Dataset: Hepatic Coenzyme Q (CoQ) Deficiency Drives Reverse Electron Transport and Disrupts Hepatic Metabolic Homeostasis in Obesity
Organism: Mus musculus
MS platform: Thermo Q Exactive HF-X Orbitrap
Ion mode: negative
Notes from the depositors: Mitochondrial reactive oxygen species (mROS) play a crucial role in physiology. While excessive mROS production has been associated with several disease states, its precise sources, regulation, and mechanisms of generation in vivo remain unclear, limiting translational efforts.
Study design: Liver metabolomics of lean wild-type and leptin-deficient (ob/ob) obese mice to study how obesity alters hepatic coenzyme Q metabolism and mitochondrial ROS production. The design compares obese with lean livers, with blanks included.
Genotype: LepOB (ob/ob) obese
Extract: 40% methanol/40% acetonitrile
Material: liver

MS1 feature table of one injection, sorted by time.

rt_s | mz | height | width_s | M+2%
413 | 373.008 | 5.0e4 | 13 | -
413 | 194.952 | 4.6e4 | 16 | -
413 | 195.152 | 3.3e4 | 13 | -
413 | 377.086 | 3.0e4 | 5 | -
413 | 432.974 | 2.7e4 | 5 | -
413 | 565.136 | 2.6e4 | 5 | -
413 | 319.918 | 2.2e4 | 20 | -
413 | 458.825 | 1.6e4 | 8 | -
415 | 187.098 | 1.4e5 | 8 | -
415 | 200.986 | 8.4e4 | 27 | -
415 | 317.889 | 5.1e4 | 25 | -
415 | 297.937 | 4.6e4 | 26 | -
415 | 157.872 | 4.5e4 | 26 | -
415 | 146.908 | 2.2e4 | 47 | -
415 | 159.030 | 1.7e4 | 18 | -
416 | 122.970 | 1.6e5 | 7 | -
416 | 195.200 | 5.2e4 | 20 | -
416 | 134.046 | 2.8e4 | 18 | -
416 | 258.957 | 2.2e4 | 41 | -
417 | 232.014 | 3.7e4 | 9 | -
417 | 114.017 | 3.5e4 | 8 | -
417 | 182.921 | 2.6e4 | 10 | -
417 | 180.813 | 2.2e4 | 44 | -
419 | 121.030 | 1.6e5 | 37 | -
419 | 165.019 | 1.3e5 | 14 | -
419 | 352.946 | 9.3e4 | 38 | -
419 | 145.051 | 7.1e4 | 32 | -
419 | 171.039 | 4.8e4 | 8 | -
419 | 145.062 | 4.6e4 | 5 | -
419 | 204.913 | 3.6e4 | 32 | -
419 | 336.776 | 3.5e4 | 88 | -
419 | 286.916 | 3.4e4 | 20 | -
419 | 458.910 | 2.7e4 | 31 | -
419 | 244.906 | 2.6e4 | 27 | -
419 | 194.953 | 1.9e4 | 6 | -
419 | 137.072 | 1.8e4 | 20 | -
419 | 190.004 | 1.6e4 | 9 | -
419 | 163.908 | 1.6e4 | 39 | -
419 | 534.896 | 1.6e4 | 14 | -
419 | 102.064 | 1.5e4 | 51 | -
419 | 368.920 | 1.5e4 | 49 | -
419 | 474.941 | 1.5e4 | 17 | -
420 | 270.942 | 1.9e5 | 34 | -
420 | 76.970 | 1.9e5 | 17 | -
420 | 181.940 | 1.0e5 | 13 | -
420 | 160.934 | 5.3e4 | 21 | -
420 | 334.896 | 3.8e4 | 20 | -
420 | 171.923 | 3.6e4 | 9 | -
420 | 224.948 | 2.1e4 | 46 | -
420 | 282.954 | 2.0e4 | 22 | -
420 | 111.009 | 1.9e4 | 38 | -
420 | 239.945 | 1.7e4 | 17 | -
421 | 220.945 | 3.5e4 | 43 | -
421 | 342.921 | 2.7e4 | 20 | -
421 | 131.046 | 2.5e4 | 12 | -
421 | 416.899 | 2.4e4 | 27 | -
421 | 104.035 | 2.1e4 | 8 | -
421 | 102.056 | 2.1e4 | 5 | -
421 | 310.878 | 1.6e4 | 8 | -
422 | 298.933 | 1.5e5 | 24 | -
422 | 188.940 | 1.3e5 | 31 | -
422 | 321.880 | 7.6e4 | 20 | -
422 | 124.007 | 5.6e4 | 18 | -
422 | 140.035 | 3.6e4 | 5 | -
422 | 178.979 | 3.2e4 | 27 | -
422 | 460.820 | 2.2e4 | 18 | -
422 | 243.903 | 2.1e4 | 20 | -
422 | 261.913 | 2.0e4 | 16 | -
422 | 100.010 | 1.9e4 | 37 | -
422 | 80.012 | 1.7e4 | 36 | -
424 | 242.903 | 1.3e5 | 22 | -
424 | 260.914 | 1.1e5 | 21 | -
424 | 337.078 | 9.3e4 | 10 | -
424 | 215.950 | 4.1e4 | 12 | -
424 | 118.897 | 4.0e4 | 41 | -
424 | 224.024 | 3.4e4 | 16 | -
424 | 334.778 | 2.6e4 | 49 | -
424 | 299.932 | 2.6e4 | 21 | -
424 | 402.888 | 2.4e4 | 10 | -
424 | 301.874 | 2.3e4 | 18 | -
424 | 340.926 | 2.1e4 | 21 | -
424 | 134.973 | 2.0e4 | 23 | -
424 | 157.916 | 2.0e4 | 18 | -
424 | 182.933 | 2.0e4 | 14 | -
424 | 194.039 | 1.6e4 | 7 | -
425 | 258.918 | 1.2e5 | 24 | -
425 | 200.054 | 1.1e5 | 13 | -
425 | 377.855 | 3.6e4 | 21 | -
425 | 299.878 | 2.5e4 | 21 | -
425 | 264.926 | 2.3e4 | 30 | -
425 | 438.818 | 2.2e4 | 20 | -
425 | 222.036 | 2.2e4 | 10 | -
425 | 217.947 | 2.2e4 | 10 | -
425 | 121.013 | 2.0e4 | 29 | -
425 | 315.893 | 1.8e4 | 26 | -
425 | 520.787 | 1.6e4 | 5 | -
426 | 312.898 | 5.6e4 | 25 | -
426 | 262.909 | 4.9e4 | 25 | -
426 | 259.918 | 2.8e4 | 18 | -
426 | 259.091 | 1.7e4 | 9 | -
426 | 159.938 | 1.7e4 | 17 | -
426 | 245.997 | 1.7e4 | 8 | -
426 | 442.810 | 1.6e4 | 7 | -
428 | 237.916 | 1.9e5 | 25 | -
428 | 378.852 | 1.4e5 | 22 | 76
428 | 298.879 | 1.1e5 | 22 | -
428 | 300.874 | 8.2e4 | 21 | -
428 | 322.877 | 7.2e4 | 21 | -
428 | 382.843 | 5.6e4 | 20 | -
428 | 317.922 | 4.2e4 | 32 | -
428 | 175.953 | 3.2e4 | 25 | -
428 | 370.890 | 3.2e4 | 31 | -
428 | 256.808 | 3.0e4 | 25 | -
428 | 202.982 | 2.9e4 | 24 | -
428 | 85.008 | 1.9e4 | 57 | -
428 | 292.892 | 1.6e4 | 14 | -
428 | 328.879 | 1.6e4 | 9 | -
429 | 177.949 | 1.7e5 | 25 | -
429 | 158.939 | 1.6e5 | 28 | -
429 | 286.974 | 1.4e5 | 21 | -
429 | 376.856 | 1.4e5 | 22 | -
429 | 241.907 | 1.3e5 | 24 | -
429 | 116.900 | 1.2e5 | 53 | -
429 | 253.056 | 1.2e5 | 18 | -
429 | 194.906 | 1.2e5 | 12 | -
429 | 314.893 | 1.1e5 | 25 | -
429 | 310.935 | 1.0e5 | 33 | -
429 | 212.800 | 1.0e5 | 21 | -
429 | 100.986 | 9.6e4 | 33 | -
429 | 182.938 | 8.5e4 | 22 | -
429 | 280.957 | 8.1e4 | 21 | -
429 | 116.899 | 7.9e4 | 42 | -
429 | 346.929 | 6.4e4 | 20 | -
429 | 296.883 | 6.3e4 | 24 | -
429 | 376.907 | 6.1e4 | 20 | -
429 | 330.662 | 5.9e4 | 17 | -
429 | 294.904 | 5.5e4 | 30 | -
429 | 158.044 | 5.1e4 | 10 | -
429 | 332.660 | 4.7e4 | 16 | -
429 | 434.949 | 4.6e4 | 20 | -
429 | 145.014 | 4.6e4 | 18 | -
429 | 392.938 | 4.5e4 | 35 | -
429 | 386.921 | 4.4e4 | 16 | -
429 | 144.976 | 4.3e4 | 17 | -
429 | 428.932 | 3.8e4 | 20 | -
429 | 159.887 | 3.7e4 | 19 | -
429 | 216.924 | 3.4e4 | 12 | -
429 | 452.893 | 3.3e4 | 20 | -
429 | 334.658 | 3.3e4 | 32 | -
429 | 254.927 | 3.1e4 | 34 | -
429 | 202.033 | 3.1e4 | 9 | -
429 | 198.954 | 2.9e4 | 29 | -
429 | 206.950 | 2.9e4 | 29 | -
429 | 214.985 | 2.9e4 | 27 | -
429 | 301.907 | 2.5e4 | 14 | -
429 | 400.868 | 2.4e4 | 20 | -
429 | 268.851 | 2.1e4 | 49 | -
429 | 336.811 | 2.1e4 | 12 | -
429 | 132.896 | 2.0e4 | 42 | -
429 | 157.943 | 1.8e4 | 22 | -
429 | 284.914 | 1.8e4 | 27 | -
429 | 510.935 | 1.6e4 | 14 | -
429 | 261.952 | 1.6e4 | 20 | -
430 | 162.960 | 1.7e5 | 30 | -
430 | 228.932 | 1.3e5 | 21 | -
430 | 214.798 | 9.6e4 | 21 | -
430 | 181.940 | 9.6e4 | 20 | -
430 | 235.920 | 6.5e4 | 25 | -
430 | 216.796 | 5.7e4 | 17 | -
430 | 256.922 | 5.2e4 | 22 | -
430 | 140.035 | 4.8e4 | 5 | -
430 | 304.918 | 4.8e4 | 14 | -
430 | 262.948 | 4.5e4 | 25 | -
430 | 295.941 | 3.3e4 | 26 | -
430 | 294.887 | 3.3e4 | 27 | -
430 | 96.046 | 3.2e4 | 7 | -
430 | 276.714 | 3.1e4 | 21 | -
430 | 254.811 | 2.7e4 | 36 | -
430 | 252.970 | 2.6e4 | 21 | -
430 | 328.665 | 2.2e4 | 16 | -
430 | 338.930 | 1.9e4 | 21 | -
430 | 410.882 | 1.9e4 | 14 | -
430 | 192.879 | 1.8e4 | 17 | -
430 | 192.052 | 1.7e4 | 8 | -
430 | 122.033 | 1.6e4 | 58 | -
430 | 187.101 | 1.5e4 | 25 | -
431 | 71.014 | 8.8e4 | 5 | -
431 | 173.082 | 2.8e4 | 34 | -
431 | 278.711 | 2.2e4 | 33 | -
433 | 82.030 | 1.1e5 | 22 | -
433 | 195.102 | 1.9e4 | 14 | -
434 | 109.041 | 7.9e4 | 17 | -
434 | 400.996 | 7.0e4 | 11 | -
434 | 207.036 | 6.2e4 | 9 | -
434 | 363.102 | 6.0e4 | 7 | -
434 | 361.074 | 5.1e4 | 15 | -
434 | 243.039 | 3.7e4 | 13 | -
434 | 270.893 | 2.3e4 | 38 | -
435 | 382.985 | 1.9e5 | 11 | -
435 | 649.215 | 1.7e5 | 8 | -
435 | 125.036 | 1.6e5 | 11 | -
435 | 205.833 | 1.3e5 | 76 | -
435 | 101.072 | 1.2e5 | 10 | -
435 | 395.116 | 1.2e5 | 11 | -
435 | 243.030 | 1.1e5 | 13 | -
435 | 353.053 | 1.0e5 | 10 | -
435 | 229.044 | 9.2e4 | 18 | -
435 | 475.147 | 8.8e4 | 7 | -
435 | 325.014 | 8.3e4 | 11 | -
435 | 206.984 | 7.5e4 | 11 | -
435 | 181.917 | 6.2e4 | 7 | -
435 | 817.268 | 6.1e4 | 8 | -
435 | 557.150 | 5.2e4 | 6 | -
435 | 214.049 | 5.1e4 | 6 | -
435 | 229.026 | 5.0e4 | 10 | -
435 | 314.110 | 4.7e4 | 10 | -
435 | 355.051 | 4.6e4 | 6 | -
435 | 471.102 | 4.0e4 | 12 | -
435 | 329.078 | 3.9e4 | 6 | -
435 | 525.128 | 3.8e4 | 10 | -
435 | 144.631 | 3.6e4 | 12 | -
435 | 487.178 | 3.6e4 | 16 | -
435 | 411.081 | 3.3e4 | 11 | -
435 | 145.303 | 3.1e4 | 6 | -
435 | 208.982 | 2.7e4 | 16 | -
435 | 585.149 | 2.6e4 | 12 | -
435 | 135.971 | 2.6e4 | 92 | -
435 | 144.822 | 2.5e4 | 9 | -
435 | 498.114 | 2.2e4 | 6 | -
435 | 243.976 | 1.8e4 | 11 | -
435 | 187.061 | 1.7e4 | 35 | -
435 | 247.007 | 1.7e4 | 74 | -
435 | 132.924 | 1.5e4 | 13 | -
437 | 203.834 | 1.7e5 | 59 | -
437 | 503.146 | 1.2e5 | 10 | -
437 | 380.990 | 1.0e5 | 11 | -
437 | 153.933 | 6.7e4 | 11 | -
437 | 389.099 | 6.6e4 | 11 | -
437 | 107.025 | 6.4e4 | 10 | -
437 | 84.045 | 5.5e4 | 10 | -
437 | 329.087 | 5.5e4 | 10 | -
437 | 155.932 | 3.4e4 | 7 | -
437 | 250.050 | 3.2e4 | 15 | -
437 | 159.066 | 3.1e4 | 23 | -
437 | 98.025 | 2.9e4 | 11 | -
437 | 243.964 | 2.9e4 | 11 | -
437 | 134.837 | 2.4e4 | 42 | -
437 | 134.895 | 2.0e4 | 19 | -
437 | 184.919 | 1.9e4 | 65 | -
437 | 86.025 | 1.7e4 | 11 | -
437 | 179.940 | 1.6e4 | 29 | -
438 | 179.919 | 1.2e5 | 115 | -
438 | 129.019 | 8.7e4 | 37 | -
438 | 144.998 | 7.7e4 | 13 | -
438 | 201.855 | 4.8e4 | 52 | -
438 | 261.003 | 3.7e4 | 11 | -
438 | 384.981 | 3.4e4 | 11 | -
438 | 145.035 | 3.4e4 | 7 | -
438 | 144.988 | 3.2e4 | 12 | -
438 | 97.041 | 2.9e4 | 9 | -
438 | 99.045 | 2.9e4 | 10 | -
438 | 433.063 | 2.4e4 | 12 | -
438 | 200.119 | 2.3e4 | 74 | -
438 | 132.896 | 1.9e4 | 22 | -
439 | 71.014 | 1.7e5 | 9 | -
439 | 273.886 | 7.2e4 | 26 | -
439 | 331.050 | 4.7e4 | 18 | -
439 | 246.956 | 4.5e4 | 17 | -
439 | 168.912 | 2.9e4 | 8 | -
439 | 173.009 | 2.7e4 | 24 | -
440 | 357.077 | 1.1e5 | 12 | -
440 | 321.023 | 6.9e4 | 15 | -
440 | 417.098 | 6.7e4 | 11 | -
440 | 145.157 | 6.4e4 | 11 | -
440 | 563.167 | 6.4e4 | 10 | -
440 | 212.902 | 4.5e4 | 11 | -
440 | 671.196 | 3.9e4 | 10 | -
440 | 224.804 | 2.8e4 | 35 | -
440 | 304.055 | 2.1e4 | 11 | -
440 | 324.018 | 1.9e4 | 12 | -
440 | 499.101 | 1.8e4 | 6 | -
440 | 463.041 | 1.5e4 | 11 | -
441 | 244.958 | 1.5e5 | 17 | -
441 | 309.068 | 1.0e5 | 15 | -
441 | 230.040 | 9.6e4 | 17 | -
441 | 289.040 | 8.7e4 | 17 | -
441 | 207.036 | 7.2e4 | 8 | -
441 | 201.020 | 5.8e4 | 15 | -
441 | 325.033 | 5.4e4 | 17 | -
441 | 385.054 | 5.0e4 | 13 | -
441 | 203.853 | 4.5e4 | 30 | -
441 | 313.001 | 4.4e4 | 17 | -
441 | 203.021 | 4.4e4 | 15 | -
441 | 439.080 | 4.0e4 | 12 | -
441 | 477.119 | 3.6e4 | 11 | -
441 | 371.043 | 3.5e4 | 6 | -
441 | 283.023 | 3.5e4 | 17 | -
441 | 135.929 | 3.3e4 | 82 | -
441 | 182.940 | 3.0e4 | 21 | -
441 | 142.979 | 2.5e4 | 17 | -
441 | 230.764 | 2.4e4 | 11 | -
441 | 391.071 | 1.9e4 | 6 | -
441 | 96.009 | 1.9e4 | 9 | -
443 | 273.008 | 1.3e5 | 17 | -
443 | 586.096 | 3.9e4 | 9 | -
443 | 397.069 | 3.5e4 | 11 | -
443 | 407.036 | 2.8e4 | 11 | -
443 | 328.665 | 2.4e4 | 8 | -
443 | 265.021 | 2.3e4 | 11 | -
443 | 132.840 | 2.2e4 | 54 | -
443 | 137.918 | 1.7e4 | 37 | -
444 | 355.011 | 4.3e4 | 17 | -
444 | 319.078 | 2.3e4 | 16 | -
444 | 365.026 | 2.3e4 | 16 | -
445 | 158.993 | 1.7e5 | 79 | -
445 | 155.874 | 1.5e5 | 88 | -
445 | 78.966 | 1.1e5 | 80 | -
445 | 82.030 | 1.1e5 | 32 | -
445 | 181.917 | 6.8e4 | 14 | -
445 | 182.922 | 4.2e4 | 27 | -
445 | 332.660 | 3.8e4 | 10 | -
445 | 180.935 | 3.4e4 | 69 | -
445 | 246.848 | 2.9e4 | 78 | -
445 | 116.072 | 2.6e4 | 10 | -
445 | 395.004 | 2.4e4 | 6 | -
445 | 388.987 | 2.1e4 | 9 | -
445 | 173.046 | 1.9e4 | 18 | -
445 | 312.731 | 1.6e4 | 14 | -
446 | 100.968 | 1.9e5 | 60 | -
446 | 225.796 | 1.7e5 | 81 | -
446 | 99.972 | 1.5e5 | 58 | -
446 | 197.055 | 1.2e5 | 10 | -
446 | 145.051 | 8.9e4 | 38 | -
446 | 339.058 | 6.2e4 | 6 | -
446 | 251.838 | 5.7e4 | 65 | -
446 | 157.872 | 4.7e4 | 47 | -
446 | 162.960 | 4.5e4 | 10 | -
446 | 207.830 | 4.1e4 | 78 | -
446 | 227.794 | 4.0e4 | 47 | -
446 | 141.048 | 3.9e4 | 24 | -
446 | 424.147 | 3.1e4 | 6 | -
446 | 484.168 | 3.1e4 | 5 | -
446 | 248.847 | 3.0e4 | 24 | -
446 | 142.999 | 2.8e4 | 15 | -
446 | 159.869 | 2.7e4 | 66 | -
446 | 348.994 | 2.3e4 | 11 | -
446 | 127.001 | 1.8e4 | 19 | -
446 | 175.061 | 1.6e4 | 24 | -
448 | 253.010 | 1.9e5 | 9 | -
448 | 398.120 | 1.7e5 | 6 | -
448 | 192.988 | 1.4e5 | 9 | -
448 | 256.096 | 7.1e4 | 6 | -
448 | 400.099 | 4.5e4 | 8 | -
448 | 338.099 | 4.0e4 | 6 | -
448 | 293.176 | 3.8e4 | 57 | -
448 | 292.950 | 3.1e4 | 10 | -
448 | 195.002 | 3.1e4 | 9 | -
448 | 228.205 | 2.0e4 | 102 | -
449 | 82.030 | 9.1e4 | 20 | -
449 | 197.022 | 8.3e4 | 8 | -
449 | 78.959 | 5.4e4 | 8 | -
449 | 274.991 | 5.4e4 | 8 | -
449 | 294.947 | 2.9e4 | 9 | -
449 | 219.004 | 2.9e4 | 8 | -
449 | 279.025 | 2.1e4 | 6 | -
449 | 422.081 | 1.9e4 | 5 | -
449 | 350.978 | 1.8e4 | 5 | -
450 | 152.996 | 7.3e4 | 8 | -
450 | 187.109 | 4.7e4 | 5 | -
450 | 335.075 | 3.5e4 | 10 | -
450 | 305.064 | 2.5e4 | 10 | -
450 | 143.046 | 1.9e4 | 12 | -
450 | 217.033 | 1.8e4 | 12 | -
452 | 272.086 | 8.0e4 | 9 | -
452 | 181.940 | 5.8e4 | 9 | -
452 | 245.114 | 4.1e4 | 8 | -
452 | 207.015 | 3.7e4 | 13 | -
452 | 159.030 | 2.1e4 | 15 | -
452 | 333.059 | 1.8e4 | 9 | -
452 | 182.013 | 1.7e4 | 42 | -
453 | 76.970 | 1.9e5 | 5 | -
453 | 114.902 | 1.9e5 | 36 | -
453 | 157.012 | 1.6e4 | 18 | -
454 | 143.916 | 1.4e5 | 54 | -
454 | 577.689 | 6.6e4 | 7 | -
454 | 181.917 | 4.7e4 | 6 | -
454 | 278.000 | 4.3e4 | 16 | -
454 | 189.013 | 3.9e4 | 10 | -
454 | 299.912 | 2.7e4 | 21 | -
454 | 228.997 | 2.6e4 | 10 | -
454 | 72.009 | 2.2e4 | 12 | -
454 | 267.072 | 2.2e4 | 11 | -
454 | 192.052 | 1.7e4 | 9 | -
456 | 186.038 | 1.5e5 | 12 | -
456 | 231.060 | 6.6e4 | 10 | -
456 | 208.020 | 4.0e4 | 12 | -
456 | 231.982 | 2.3e4 | 12 | -
456 | 254.927 | 1.9e4 | 29 | -
456 | 578.191 | 1.8e4 | 10 | -
456 | 248.013 | 1.7e4 | 8 | -
